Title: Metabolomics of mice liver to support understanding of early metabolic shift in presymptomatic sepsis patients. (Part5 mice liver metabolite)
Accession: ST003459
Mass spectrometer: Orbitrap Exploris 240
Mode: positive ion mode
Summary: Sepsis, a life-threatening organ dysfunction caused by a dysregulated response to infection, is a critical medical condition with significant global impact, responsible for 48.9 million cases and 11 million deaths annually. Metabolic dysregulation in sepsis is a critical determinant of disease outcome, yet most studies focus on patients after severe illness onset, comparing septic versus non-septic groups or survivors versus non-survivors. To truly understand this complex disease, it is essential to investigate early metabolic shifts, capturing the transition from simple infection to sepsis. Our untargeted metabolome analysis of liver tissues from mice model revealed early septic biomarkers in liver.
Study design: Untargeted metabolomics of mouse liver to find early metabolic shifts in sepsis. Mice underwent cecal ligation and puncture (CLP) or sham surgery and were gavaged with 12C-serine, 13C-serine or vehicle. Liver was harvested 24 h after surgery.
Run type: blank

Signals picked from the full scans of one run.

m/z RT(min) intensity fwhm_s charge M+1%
795.356 9.29 2.5e5 5 - -
748.981 9.29 2.4e5 5 - -
833.981 9.31 3.4e5 10 - -
115.039 9.31 1.4e5 9 - -
837.267 9.33 1.6e5 4 - -
645.467 9.33 1.6e5 5 - -
710.283 9.34 2.6e5 7 - -
709.585 9.34 2.2e5 5 - -
675.652 9.36 2.4e5 4 - -
745.776 9.36 2.1e5 5 - -
141.091 9.36 1.1e5 11 - -
741.960 9.39 1.8e5 7 - -
151.112 9.39 8.8e4 5 - -
87.084 9.40 2.2e5 12 - -
189.978 9.40 9.8e4 5 - -
372.892 9.40 9.4e4 14 - -
473.345 9.41 2.1e5 3 - -
342.309 9.41 1.7e5 12 - -
443.241 9.41 1.6e5 5 - -
623.453 9.41 1.6e5 11 2 76
128.107 9.41 8.3e4 5 - -
271.190 9.42 3.6e5 4 - -
293.173 9.42 2.7e5 3 - -
288.217 9.42 2.0e5 4 - -
413.251 9.42 1.6e5 3 - -
349.181 9.42 1.6e5 4 - -
402.339 9.42 8.3e4 3 - -
397.272 9.43 3.8e5 12 - -
344.226 9.43 3.3e5 9 - -
719.446 9.43 2.4e5 9 - -
115.039 9.43 1.4e5 6 - -
364.227 9.44 2.4e5 4 - -
834.330 9.44 1.8e5 6 - -
392.287 9.44 7.7e4 7 - -
697.432 9.45 4.0e5 7 2 91
393.309 9.45 2.5e5 3 - -
390.358 9.46 1.4e5 9 - -
503.822 9.46 1.3e5 8 - -
149.961 9.46 1.0e5 5 - -
206.089 9.48 8.9e4 17 - -
